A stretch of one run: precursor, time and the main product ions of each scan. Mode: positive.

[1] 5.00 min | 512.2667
> 104.1133 6;
> 116.9964 6;
> 145.1028 5;
> 157.1024 10;
> 159.1135 18;
> 173.1289 7;
> 177.1054 5;
> 184.0349 11;
> 184.0722 100;
> 185.0771 10;
> 185.1328 10;
> 211.1546 7;
> 213.1685 7;
> 255.2033 9;
> 321.2542 9;
> 339.2612 6;
> 340.2676 6;
> 419.2122 6

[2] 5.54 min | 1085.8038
> 120.0793 35;
> 129.1015 20;
> 136.0760 37;
> 141.1009 10;
> 169.0958 23;
> 173.1277 8;
> 201.1245 9;
> 216.0973 13;
> 219.1491 9;
> 229.1170 8;
> 230.1135 11;
> 234.1251 10;
> 247.1450 9;
> 248.1235 7;
> 270.1451 21;
> 271.1497 7;
> 283.1431 10;
> 288.1547 100;
> 289.1554 9;
> 311.1732 10;
> 312.1591 7;
> 365.1783 9;
> 398.2021 7;
> 400.2202 7;
> 416.2129 14;
> 440.2126 21;
> 556.2659 9;
> 574.2838 8

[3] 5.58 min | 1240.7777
> 120.0811 19;
> 129.0998 6;
> 136.0761 17;
> 147.0745 9;
> 169.0964 25;
> 184.0738 6;
> 191.1019 6;
> 216.0978 9;
> 234.1247 7;
> 248.1281 11;
> 270.1432 15;
> 283.1443 7;
> 287.1360 6;
> 288.1213 12;
> 288.1543 100;
> 289.1571 19;
> 311.1690 8;
> 381.1822 6;
> 382.2014 6;
> 383.2034 5;
> 398.2037 13;
> 399.1841 7;
> 400.2187 5;
> 416.2157 28;
> 417.2184 11;
> 422.1935 7;
> 440.2131 30;
> 687.3632 7

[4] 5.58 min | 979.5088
> 120.0800 66;
> 129.1039 23;
> 130.0527 20;
> 136.0742 71;
> 147.0762 33;
> 169.0974 21;
> 173.1281 15;
> 201.1248 11;
> 216.0993 41;
> 230.1136 16;
> 234.1228 15;
> 248.1228 67;
> 270.1451 22;
> 283.1445 21;
> 288.1594 17;
> 311.1671 16;
> 379.1604 11;
> 383.1968 14;
> 398.2020 20;
> 416.2139 100;
> 417.2126 21;
> 440.2136 34;
> 441.2158 12;
> 606.2990 11;
> 628.3317 12;
> 684.3271 11;
> 702.3464 14;
> 815.4198 12

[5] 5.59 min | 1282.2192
> 120.0798 19;
> 129.1008 8;
> 130.0450 5;
> 136.0766 14;
> 147.0768 11;
> 169.0969 12;
> 201.1248 5;
> 230.1208 6;
> 248.1250 27;
> 252.1316 9;
> 262.1218 5;
> 270.1443 10;
> 271.1472 7;
> 288.1216 5;
> 288.1528 13;
> 297.1519 5;
> 311.1416 5;
> 379.1614 5;
> 398.2021 15;
> 399.2105 6;
> 416.2130 100;
> 417.2137 19;
> 418.2175 6;
> 422.2059 6;
> 440.2171 16;
> 529.2652 7;
> 544.2705 7;
> 702.3485 6

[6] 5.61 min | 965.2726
> 120.0819 76;
> 121.0869 14;
> 129.1019 21;
> 136.0759 58;
> 169.0912 13;
> 173.1299 32;
> 191.1028 16;
> 207.1149 12;
> 212.1024 16;
> 213.1595 13;
> 216.0954 27;
> 217.0794 12;
> 229.1185 16;
> 230.1159 23;
> 248.1183 12;
> 266.1450 12;
> 269.1197 12;
> 270.1420 21;
> 276.1323 15;
> 283.1449 16;
> 287.1362 13;
> 288.1555 100;
> 289.1545 21;
> 330.1814 20;
> 379.1548 13;
> 440.2112 31;
> 441.2075 17;
> 511.2550 15

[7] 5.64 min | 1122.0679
> 120.0800 37;
> 121.0811 8;
> 129.1014 15;
> 130.0500 10;
> 136.0751 36;
> 147.0742 23;
> 201.1262 7;
> 216.1011 7;
> 229.1161 11;
> 230.1118 16;
> 231.0997 7;
> 234.1220 8;
> 247.1443 9;
> 248.1243 48;
> 249.1281 12;
> 270.1447 20;
> 288.1559 21;
> 297.1630 6;
> 376.1861 8;
> 380.1624 6;
> 398.2060 19;
> 416.2132 100;
> 417.2135 16;
> 418.2234 9;
> 440.2130 23;
> 511.2527 7;
> 544.2732 8;
> 702.3415 16

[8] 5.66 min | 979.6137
> 120.0804 66;
> 121.0821 16;
> 129.1024 25;
> 136.0761 53;
> 141.1028 16;
> 147.0770 44;
> 169.0988 13;
> 173.1286 21;
> 201.1227 18;
> 216.0973 29;
> 229.1163 16;
> 230.1142 19;
> 247.1442 11;
> 248.1236 57;
> 262.1203 10;
> 264.1324 11;
> 270.1428 27;
> 276.1324 16;
> 283.1434 21;
> 288.1556 15;
> 311.1682 10;
> 319.1583 13;
> 379.1643 13;
> 398.2001 26;
> 416.2157 100;
> 417.2094 19;
> 440.2140 24;
> 702.3362 14

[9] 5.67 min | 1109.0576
> 120.0806 73;
> 129.1007 19;
> 136.0763 100;
> 147.0764 25;
> 169.0942 38;
> 173.1280 18;
> 216.0962 23;
> 230.1126 21;
> 240.1325 16;
> 243.1391 19;
> 248.1243 30;
> 262.1224 23;
> 270.1453 47;
> 276.1288 15;
> 288.1554 88;
> 289.1550 16;
> 289.1782 16;
> 297.1534 17;
> 311.1362 21;
> 376.1822 15;
> 379.1575 18;
> 398.2022 32;
> 399.2064 16;
> 416.2169 98;
> 417.2134 13;
> 422.2023 23;
> 440.2158 38;
> 529.2666 13

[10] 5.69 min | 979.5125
> 120.0809 90;
> 129.1014 20;
> 130.0509 24;
> 136.0755 76;
> 137.0786 11;
> 141.1026 12;
> 147.0757 27;
> 169.0971 23;
> 201.1208 13;
> 216.0995 50;
> 219.1474 13;
> 229.1173 13;
> 230.1091 15;
> 248.1239 69;
> 269.1229 12;
> 270.1399 16;
> 283.1428 21;
> 288.1515 13;
> 311.1342 12;
> 379.1679 18;
> 398.1985 18;
> 416.2158 100;
> 417.2164 26;
> 440.2131 50;
> 544.2745 15;
> 594.2577 12;
> 643.8040 13;
> 702.3353 11

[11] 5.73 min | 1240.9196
> 120.0795 16;
> 129.1013 14;
> 136.0758 16;
> 169.0975 31;
> 173.0888 10;
> 191.0994 8;
> 201.1257 10;
> 212.1029 9;
> 216.0991 9;
> 230.1163 7;
> 248.1237 23;
> 262.1121 11;
> 269.1288 7;
> 270.1134 8;
> 270.1456 26;
> 283.1501 12;
> 288.1561 100;
> 289.1618 10;
> 311.1382 9;
> 398.2070 10;
> 399.2019 8;
> 400.2197 10;
> 416.2136 74;
> 417.2139 11;
> 437.2014 20;
> 440.2122 25;
> 511.2556 8;
> 574.2910 13

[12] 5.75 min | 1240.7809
> 120.0810 24;
> 121.0890 5;
> 129.1027 6;
> 136.0770 23;
> 169.0970 19;
> 170.0940 5;
> 201.1250 8;
> 212.1043 6;
> 216.0996 6;
> 229.1180 5;
> 230.1165 11;
> 243.1319 6;
> 247.1418 10;
> 248.1272 21;
> 270.1457 18;
> 288.1538 100;
> 289.1563 14;
> 297.1570 6;
> 365.1807 5;
> 376.1765 7;
> 382.2065 9;
> 398.1682 7;
> 398.1986 9;
> 416.2162 35;
> 417.2128 12;
> 440.2112 24;
> 441.2123 6;
> 511.2524 6

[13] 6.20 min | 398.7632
> 86.0975 8;
> 125.0013 12;
> 138.0024 5;
> 163.0128 14;
> 165.0185 5;
> 184.0733 15;
> 187.0665 5;
> 198.9706 5;
> 256.0027 5;
> 263.9088 5;
> 295.0406 5;
> 313.2073 16;
> 319.1936 26;
> 321.2102 5;
> 331.2294 7;
> 335.1747 5;
> 337.2049 100;
> 338.2073 16;
> 339.2207 20;
> 355.1702 5;
> 355.2106 7

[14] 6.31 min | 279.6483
> 98.9810 6;
> 104.1076 26;
> 112.9918 10;
> 124.9994 18;
> 131.0023 9;
> 135.9263 6;
> 136.9324 23;
> 149.0106 7;
> 154.9417 18;
> 162.9491 20;
> 163.0181 4;
> 172.9559 19;
> 180.9576 9;
> 181.0280 5;
> 184.0730 100;
> 185.0796 8;
> 190.9641 34;
> 192.9576 8;
> 198.9715 22;
> 210.9724 5;
> 214.9685 4;
> 216.9267 3;
> 216.9805 47;
> 228.9793 18;
> 240.0302 4;
> 240.1043 5;
> 244.0331 4;
> 254.9925 5

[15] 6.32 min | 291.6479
> 86.0983 11;
> 91.0566 15;
> 98.9838 9;
> 104.1047 42;
> 112.9921 14;
> 117.0698 8;
> 118.9211 8;
> 125.0030 26;
> 131.0869 6;
> 136.9310 12;
> 149.0130 16;
> 154.9406 17;
> 162.9476 19;
> 172.9529 12;
> 180.9583 18;
> 181.0245 9;
> 184.0457 6;
> 184.0733 100;
> 190.9635 33;
> 192.9591 15;
> 196.9530 6;
> 198.9690 37;
> 210.9767 7;
> 216.9493 6;
> 216.9806 50;
> 228.9789 16;
> 240.0992 8;
> 244.0281 7

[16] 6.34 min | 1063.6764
> 104.1076 19;
> 184.0742 43;
> 502.3318 5;
> 520.3424 100;
> 521.3457 25;
> 522.3480 4;
> 526.3326 5;
> 542.3250 4;
> 544.3426 93;
> 545.3455 26;
> 546.3489 4;
> 1063.6763 25

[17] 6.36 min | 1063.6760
> 104.1073 28;
> 184.0743 51;
> 483.2506 7;
> 502.3312 5;
> 520.3420 100;
> 521.3456 26;
> 522.3489 4;
> 526.3317 5;
> 542.3239 16;
> 543.3287 5;
> 544.3422 94;
> 545.3460 27;
> 546.3491 5;
> 1063.6765 15

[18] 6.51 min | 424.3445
> 85.0281 33;
> 103.0409 6;
> 109.1031 6;
> 121.1038 6;
> 124.9981 11;
> 133.1019 8;
> 144.0999 34;
> 161.1329 6;
> 163.0134 8;
> 177.1641 7;
> 184.0746 26;
> 189.1617 8;
> 240.1023 8;
> 245.2181 8;
> 337.2104 9;
> 343.1931 23;
> 361.2043 16;
> 363.2099 8;
> 367.1909 34;
> 367.2425 6;
> 368.1965 7;
> 424.3461 100

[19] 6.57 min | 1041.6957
> 104.1079 17;
> 184.0747 39;
> 478.3335 5;
> 496.3439 100;
> 497.3472 24;
> 498.3496 4;
> 528.3491 5;
> 546.3604 98;
> 547.3637 27;
> 548.3673 5;
> 1041.6949 28

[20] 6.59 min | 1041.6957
> 104.1078 21;
> 184.0748 45;
> 478.3322 6;
> 496.3437 100;
> 497.3469 24;
> 498.3505 4;
> 528.3496 5;
> 546.3600 95;
> 547.3629 26;
> 548.3660 5;
> 1041.6956 18

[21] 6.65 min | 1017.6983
> 104.1087 21;
> 136.0769 5;
> 184.0754 100;
> 185.0785 6;
> 478.3287 4;
> 496.3446 42;
> 497.3401 14;
> 498.3424 4;
> 509.2789 4;
> 518.3239 9;
> 519.3383 3;
> 520.3461 11;
> 521.3373 5;
> 522.3602 22;
> 523.3538 9;
> 592.3401 5;
> 780.5544 7;
> 1017.7012 4

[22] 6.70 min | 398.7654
> 85.0148 6;
> 85.0301 32;
> 86.0988 9;
> 125.0004 15;
> 144.1046 11;
> 153.0190 6;
> 163.0195 16;
> 181.0306 5;
> 184.0754 16;
> 216.9784 6;
> 239.2394 9;
> 264.2809 5;
> 313.2102 14;
> 319.1679 6;
> 319.1987 27;
> 320.2107 7;
> 321.2112 5;
> 331.2213 17;
> 332.2302 5;
> 335.2018 6;
> 337.1686 6;
> 337.2070 100;
> 338.2118 30;
> 339.2210 13;
> 341.1990 6;
> 341.2693 14;
> 342.2758 8;
> 355.2222 10

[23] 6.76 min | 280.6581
> 86.0993 9;
> 95.0885 6;
> 98.9861 5;
> 104.1088 63;
> 112.9926 18;
> 118.9210 5;
> 125.0027 15;
> 131.0035 22;
> 136.9317 28;
> 149.0233 32;
> 154.9435 11;
> 162.9480 10;
> 163.0168 7;
> 172.9532 22;
> 180.9573 8;
> 184.0753 100;
> 185.0784 6;
> 190.9666 49;
> 192.9644 20;
> 198.9707 26;
> 210.9664 7;
> 212.9889 5;
> 216.9817 47;
> 218.9895 6;
> 228.9783 16;
> 244.0249 9;
> 246.9893 7;
> 258.0406 6

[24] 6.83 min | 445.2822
> 121.0654 7;
> 123.0806 13;
> 141.0557 12;
> 149.0607 26;
> 151.0758 30;
> 152.0782 4;
> 155.0711 4;
> 167.0718 42;
> 168.0736 4;
> 169.0514 36;
> 169.0875 17;
> 177.0561 6;
> 179.0725 5;
> 193.0511 9;
> 195.0662 100;
> 196.0687 12;
> 197.0822 15;
> 213.0767 8;
> 221.0459 9;
> 223.0618 58;
> 224.0628 7;
> 241.0718 17

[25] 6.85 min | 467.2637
> 81.0704 3;
> 153.9932 3;
> 157.1062 3;
> 184.0749 9;
> 292.2981 19;
> 293.3032 6;
> 312.3170 3;
> 347.1778 5;
> 367.1965 8;
> 411.2003 10;
> 419.2679 4;
> 465.2477 26;
> 467.2642 100

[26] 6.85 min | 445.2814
> 121.0652 15;
> 123.0801 12;
> 125.0232 15;
> 141.0536 19;
> 147.0406 7;
> 149.0596 39;
> 150.0663 6;
> 151.0409 12;
> 151.0767 40;
> 152.0795 7;
> 165.0564 9;
> 167.0720 37;
> 169.0480 15;
> 169.0887 14;
> 177.0560 11;
> 179.0347 11;
> 184.0709 8;
> 193.0492 36;
> 195.0661 100;
> 196.0680 7;
> 197.0820 14;
> 211.0616 6;
> 213.0796 9;
> 221.0441 43;
> 223.0621 50;
> 239.0559 14;
> 241.0722 20;
> 337.2062 15

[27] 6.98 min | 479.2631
> 104.1139 3;
> 124.9989 5;
> 147.0876 3;
> 184.0747 9;
> 210.0802 5;
> 245.0625 3;
> 341.3050 17;
> 405.1907 8;
> 423.1982 12;
> 424.2022 3;
> 477.2924 4;
> 479.2632 100

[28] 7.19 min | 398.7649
> 98.9832 3;
> 125.0009 14;
> 163.0162 19;
> 164.0173 4;
> 184.0777 9;
> 198.9684 3;
> 295.1936 3;
> 313.2057 6;
> 319.1987 28;
> 320.1968 9;
> 321.2074 3;
> 331.2162 16;
> 337.2053 100;
> 338.2101 23;
> 339.2186 6;
> 341.1977 4;
> 355.2159 7

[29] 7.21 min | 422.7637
> 86.0964 9;
> 105.0040 8;
> 151.0127 5;
> 158.0199 5;
> 163.0179 22;
> 176.0226 6;
> 181.0028 6;
> 181.0263 8;
> 184.0739 25;
> 185.0091 11;
> 191.0386 5;
> 201.0081 5;
> 216.9806 5;
> 229.0994 5;
> 321.2108 6;
> 331.2188 7;
> 333.1302 5;
> 343.1988 33;
> 344.1919 7;
> 357.2156 5;
> 361.2079 16;
> 367.1447 7;
> 367.1940 100;
> 368.1984 17;
> 369.2026 5;
> 419.2601 14

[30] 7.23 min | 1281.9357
> 104.1079 6;
> 184.0742 100;
> 185.0773 5;
> 524.3732 51;
> 525.3759 13;
> 758.5734 42;
> 759.5767 20;
> 760.5844 8;
> 1281.9396 16

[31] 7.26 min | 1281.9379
> 104.1073 5;
> 184.0743 100;
> 185.0774 5;
> 524.3737 45;
> 525.3771 12;
> 758.5728 37;
> 759.5765 16;
> 760.5837 8;
> 1281.9409 13

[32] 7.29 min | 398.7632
> 86.0980 7;
> 124.9991 8;
> 137.0021 5;
> 163.0173 26;
> 181.0246 4;
> 184.0746 19;
> 216.9796 6;
> 295.1932 4;
> 313.2083 10;
> 319.1927 28;
> 331.2189 14;
> 335.1934 6;
> 337.2054 100;
> 338.2103 28;
> 339.2216 10;
> 355.2096 6;
> 356.2151 3;
> 360.2211 3;
> 379.3172 4

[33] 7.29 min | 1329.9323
> 104.1077 5;
> 184.0742 100;
> 524.3713 29;
> 525.3759 9;
> 780.5537 5;
> 806.5704 22;
> 807.5724 7;
> 808.5808 5;
> 810.6061 4;
> 1329.9458 4

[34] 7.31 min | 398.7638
> 86.0948 3;
> 110.9779 5;
> 125.0006 16;
> 137.0028 4;
> 163.0147 11;
> 181.0249 5;
> 184.0746 19;
> 203.0553 3;
> 216.9771 5;
> 250.2553 3;
> 313.2122 10;
> 319.1971 29;
> 320.2005 8;
> 321.2085 3;
> 331.2119 14;
> 335.1901 4;
> 337.2059 100;
> 338.1737 3;
> 338.2069 17;
> 339.2234 10;
> 340.2236 5;
> 355.2187 7

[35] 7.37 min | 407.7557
> 86.0983 15;
> 124.9995 24;
> 136.9961 9;
> 140.9900 10;
> 151.0036 9;
> 163.0186 35;
> 166.9878 9;
> 169.0063 9;
> 171.0083 9;
> 172.9940 8;
> 174.9950 20;
> 176.9845 8;
> 179.0190 8;
> 179.0429 8;
> 182.9988 10;
> 184.0761 100;
> 185.0101 16;
> 185.0815 14;
> 186.9857 9;
> 189.0072 19;
> 199.0306 12;
> 200.9970 8;
> 264.2631 11;
> 331.2226 9;
> 334.1731 14;
> 335.1712 16;
> 337.1695 10;
> 352.1850 8

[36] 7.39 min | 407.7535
> 86.0987 8;
> 125.0005 35;
> 140.9841 11;
> 142.9976 12;
> 145.0140 10;
> 153.0180 9;
> 163.0159 37;
> 167.0014 8;
> 172.9936 11;
> 174.9883 10;
> 181.0092 10;
> 181.0566 12;
> 184.0732 100;
> 185.0106 14;
> 186.9996 12;
> 189.0076 29;
> 191.0002 17;
> 199.0096 16;
> 201.0061 10;
> 203.0267 11;
> 216.9761 16;
> 258.0071 11;
> 264.2658 10;
> 283.2718 8;
> 331.1390 15;
> 333.1515 8;
> 334.1771 11;
> 335.1725 11

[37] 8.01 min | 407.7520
> 86.0976 13;
> 98.9864 6;
> 102.0882 6;
> 124.9999 19;
> 143.0021 13;
> 162.9895 8;
> 163.0172 26;
> 166.9998 6;
> 169.0222 9;
> 174.9920 15;
> 176.9871 8;
> 181.0277 13;
> 183.0324 6;
> 184.0746 100;
> 189.0064 16;
> 190.0073 7;
> 191.0029 7;
> 203.0038 11;
> 204.0302 7;
> 205.0223 8;
> 223.1017 6;
> 256.0275 7;
> 258.0045 8;
> 262.2520 11;
> 264.2686 15;
> 276.0003 6;
> 334.1655 9;
> 355.1951 7

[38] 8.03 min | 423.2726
> 81.0726 11;
> 86.0931 10;
> 124.9985 23;
> 137.1306 7;
> 140.9856 11;
> 147.0863 6;
> 161.0129 6;
> 163.0137 10;
> 166.0648 8;
> 170.9987 12;
> 171.0309 9;
> 172.9839 7;
> 174.9957 7;
> 181.0158 6;
> 181.0407 7;
> 184.0746 62;
> 185.0503 6;
> 189.0046 16;
> 197.0374 6;
> 209.0120 6;
> 229.0380 7;
> 237.0775 6;
> 256.0158 6;
> 268.0753 6;
> 334.1704 6;
> 343.1932 10;
> 367.1964 14;
> 423.2746 100

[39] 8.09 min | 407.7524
> 86.0939 6;
> 98.9879 9;
> 124.9996 16;
> 132.9827 6;
> 153.0228 6;
> 156.9969 7;
> 163.0175 15;
> 165.0207 6;
> 168.9991 9;
> 174.9924 20;
> 179.0089 6;
> 184.0727 100;
> 185.0126 12;
> 187.0031 7;
> 188.9875 9;
> 191.0031 10;
> 199.0260 8;
> 201.0044 6;
> 202.9987 6;
> 203.0191 11;
> 211.0284 7;
> 253.0659 6;
> 262.2525 15;
> 264.2706 35;
> 334.1708 8;
> 335.1542 7;
> 339.1759 6;
> 354.1901 6

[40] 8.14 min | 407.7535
> 124.9992 21;
> 143.0082 6;
> 153.0238 7;
> 155.0008 5;
> 156.9893 5;
> 157.0141 6;
> 163.0133 20;
> 167.0428 6;
> 169.0155 7;
> 170.9951 5;
> 172.0020 4;
> 174.9900 6;
> 179.0368 7;
> 181.0238 8;
> 184.0739 100;
> 185.0129 5;
> 185.0775 8;
> 189.0047 9;
> 191.0106 8;
> 199.0434 5;
> 202.9568 4;
> 203.0225 5;
> 209.0859 5;
> 225.0380 5;
> 251.0558 5;
> 262.2503 7;
> 264.2686 21;
> 334.1731 10

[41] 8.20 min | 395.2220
> 116.9734 17;
> 116.9839 24;
> 130.9978 14;
> 143.0008 17;
> 145.0151 19;
> 148.9631 22;
> 150.9597 11;
> 153.0187 12;
> 158.9961 25;
> 167.0382 14;
> 170.9972 16;
> 173.0107 36;
> 174.9910 100;
> 176.9860 37;
> 177.0052 33;
> 179.0016 12;
> 181.0511 19;
> 184.9858 19;
> 185.0135 22;
> 187.0254 15;
> 189.0064 85;
> 191.0016 28;
> 195.0705 15;
> 199.0240 24;
> 203.0222 22;
> 209.0822 14;
> 213.0433 14;
> 349.1873 11

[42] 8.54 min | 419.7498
> 86.0978 7;
> 124.9992 20;
> 128.9837 8;
> 131.0019 7;
> 140.9828 10;
> 149.0111 7;
> 155.0000 12;
> 157.0152 17;
> 163.0158 37;
> 166.9984 12;
> 168.9776 9;
> 170.9940 11;
> 174.9910 12;
> 181.0227 13;
> 184.0737 100;
> 185.0099 15;
> 189.0081 17;
> 191.0009 11;
> 197.0085 7;
> 199.0267 8;
> 201.0082 8;
> 209.0162 6;
> 211.0263 9;
> 223.0255 8;
> 225.0179 6;
> 231.0379 6;
> 272.9962 6;
> 358.1678 6

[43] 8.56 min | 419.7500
> 86.0969 16;
> 125.0006 51;
> 131.0008 12;
> 140.9848 17;
> 142.9809 11;
> 153.9938 16;
> 155.0027 14;
> 158.9983 10;
> 159.0134 10;
> 163.0139 64;
> 164.9929 12;
> 167.0000 16;
> 168.9947 13;
> 169.0157 13;
> 174.9906 23;
> 181.0255 25;
> 184.0737 100;
> 185.0112 25;
> 189.0085 22;
> 191.0040 17;
> 191.0377 26;
> 193.0141 11;
> 203.0165 10;
> 205.0219 13;
> 209.0122 17;
> 211.0234 17;
> 223.0255 11;
> 283.2645 12

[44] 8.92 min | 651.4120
> 111.1130 4;
> 147.1049 4;
> 163.1452 4;
> 174.9889 4;
> 184.0730 100;
> 185.0791 28;
> 186.0745 4;
> 205.0148 4;
> 217.1649 4;
> 371.1783 6;
> 449.2871 4;
> 595.3401 6;
> 649.3868 17;
> 651.4081 75

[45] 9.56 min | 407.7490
> 125.0002 11;
> 163.0149 15;
> 167.0363 5;
> 170.9956 4;
> 174.9866 12;
> 183.0162 4;
> 184.0734 100;
> 185.0076 3;
> 185.0788 10;
> 189.0066 10;
> 240.0997 4;
> 262.2597 5;
> 264.2685 32;
> 265.2801 5

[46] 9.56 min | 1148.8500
> 146.9816 6;
> 147.0449 5;
> 184.0732 100;
> 185.0772 4;
> 575.5007 4;
> 597.4841 8;
> 598.4969 4;
> 599.4996 4;
> 721.4753 12;
> 723.4955 3;
> 758.5803 19;
> 759.5803 9;
> 760.5798 6;
> 780.5516 31;
> 781.5583 19;
> 782.5662 6

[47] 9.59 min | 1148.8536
> 146.9798 5;
> 184.0741 100;
> 185.0767 7;
> 597.4929 7;
> 721.4752 11;
> 722.4878 5;
> 758.5696 15;
> 759.5686 6;
> 760.5800 3;
> 780.5516 23;
> 781.5581 12;
> 782.5551 5

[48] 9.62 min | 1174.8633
> 146.9830 11;
> 147.0454 4;
> 184.0742 100;
> 185.0779 7;
> 598.4905 5;
> 721.4724 6;
> 722.4879 3;
> 758.5806 12;
> 759.5764 6;
> 760.5765 4;
> 780.5574 16;
> 781.5580 8;
> 782.5609 7;
> 810.5939 5;
> 811.6019 4;
> 832.5680 4;
> 833.5886 3

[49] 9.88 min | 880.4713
> 184.0725 34;
> 289.9850 3;
> 303.9873 6;
> 305.9801 100;
> 306.9808 17;
> 307.9833 6;
> 355.0681 5;
> 576.5097 3;
> 880.4772 21

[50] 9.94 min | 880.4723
> 104.1062 4;
> 184.0747 28;
> 303.9876 8;
> 305.9819 100;
> 306.9820 19;
> 307.9843 9;
> 791.3845 4;
> 878.4823 4;
> 880.4789 22

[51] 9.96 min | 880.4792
> 184.0737 33;
> 185.0739 7;
> 305.9808 100;
> 306.9832 17;
> 602.2677 4;
> 880.4769 20

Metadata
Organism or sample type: Homo sapiens
Mass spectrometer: maXis
Material: plasma
Data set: S aureus infection biomarkers
